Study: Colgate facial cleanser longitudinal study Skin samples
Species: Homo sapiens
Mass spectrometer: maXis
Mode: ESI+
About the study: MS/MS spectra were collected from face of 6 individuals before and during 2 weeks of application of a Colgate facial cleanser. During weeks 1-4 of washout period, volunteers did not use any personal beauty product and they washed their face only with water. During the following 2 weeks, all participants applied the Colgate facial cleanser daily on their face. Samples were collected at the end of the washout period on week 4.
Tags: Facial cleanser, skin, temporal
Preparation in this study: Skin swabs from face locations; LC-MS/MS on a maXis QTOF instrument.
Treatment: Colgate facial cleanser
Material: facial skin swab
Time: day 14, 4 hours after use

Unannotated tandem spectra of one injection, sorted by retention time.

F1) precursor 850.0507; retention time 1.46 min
mz <- c(155.002, 161.031, 214.954, 245.935, 246.929, 248.916, 255.964, 267.146, 319.933, 320.921, 328.968, 359.953, 391.946, 431.949, 451.953, 460.993, 462.003, 472.974, 475.946, 495.950, 503.988, 523.957, 543.976, 563.967, 564.969, 583.968, 584.994, 675.996, 693.989, 695.959, 696.013, 711.876, 808.000, 809.002, 810.002, 850.057)
intensity <- c(4, 3, 3, 4, 3, 3, 3, 3, 5, 3, 3, 5, 3, 3, 7, 3, 3, 3, 3, 3, 3, 3, 8, 5, 4, 3, 3, 5, 5, 3, 3, 3, 100, 16, 5, 44)

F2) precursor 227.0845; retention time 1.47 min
mz <- c(149.063, 151.152, 183.113, 191.103, 209.110, 209.187, 210.196, 218.073)
intensity <- c(59, 45, 100, 32, 11, 25, 11, 43)

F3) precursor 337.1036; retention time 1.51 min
mz <- c(105.074, 145.110, 272.189, 277.128, 283.249, 293.110, 295.196, 332.220, 335.202)
intensity <- c(85, 100, 61, 21, 62, 66, 66, 53, 57)

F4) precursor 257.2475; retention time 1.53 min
mz <- c(86.096, 125.128, 142.165, 157.126, 163.079, 168.151, 172.979, 179.168, 182.168, 196.089, 215.055, 237.213, 239.233, 241.167, 245.142, 245.955, 248.034, 257.249)
intensity <- c(9, 10, 14, 14, 19, 14, 10, 10, 9, 4, 11, 12, 9, 10, 14, 11, 9, 100)

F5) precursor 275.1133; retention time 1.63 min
mz <- c(162.041, 181.087, 188.075, 205.102, 232.031, 234.040, 251.011, 254.066, 255.147, 257.257)
intensity <- c(42, 88, 100, 83, 50, 33, 68, 64, 55, 68)

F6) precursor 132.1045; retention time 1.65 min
mz <- c(131.971, 132.104)
intensity <- c(25, 100)

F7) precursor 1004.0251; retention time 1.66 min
mz <- c(82.072, 283.169, 330.147, 366.072, 383.150, 443.876, 521.384, 585.089, 594.282, 717.940, 736.051, 790.018, 808.992, 847.971, 874.081, 885.989, 901.992, 923.018, 943.991, 944.341, 944.993, 946.329, 946.980, 948.700, 950.806, 985.524)
intensity <- c(12, 7, 10, 4, 6, 4, 7, 4, 4, 3, 5, 4, 4, 6, 5, 2, 8, 2, 100, 6, 32, 4, 4, 4, 3, 5)

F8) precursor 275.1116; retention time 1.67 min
mz <- c(159.071, 171.112, 183.182, 217.096, 223.137, 229.125, 230.129, 271.157, 275.112)
intensity <- c(8, 9, 15, 8, 14, 6, 8, 8, 100)

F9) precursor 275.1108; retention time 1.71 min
mz <- c(96.087, 132.015, 137.003, 157.096, 183.084, 229.117, 230.110, 231.112, 255.135, 257.154, 257.250, 259.118, 275.113)
intensity <- c(20, 16, 17, 20, 25, 9, 14, 14, 17, 20, 20, 11, 100)

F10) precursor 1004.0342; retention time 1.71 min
mz <- c(157.090, 290.162, 330.209, 471.217, 520.085, 564.134, 581.229, 590.241, 595.064, 616.979, 626.827, 734.996, 735.955, 768.994, 847.958, 855.223, 902.025, 902.616, 943.409, 943.989, 944.969, 945.015, 945.812, 945.978, 966.670, 985.011)
intensity <- c(10, 3, 12, 5, 3, 5, 7, 9, 5, 4, 7, 6, 4, 8, 5, 3, 6, 5, 3, 100, 8, 6, 3, 7, 4, 3)

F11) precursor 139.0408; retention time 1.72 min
mz <- c(98.958, 121.035, 121.496)
intensity <- c(20, 100, 4)

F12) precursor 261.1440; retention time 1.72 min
mz <- c(130.047, 132.103, 186.153, 187.960, 188.071, 198.114, 215.068, 220.088, 244.127, 245.093, 245.122)
intensity <- c(57, 100, 34, 25, 57, 45, 54, 26, 44, 33, 13)
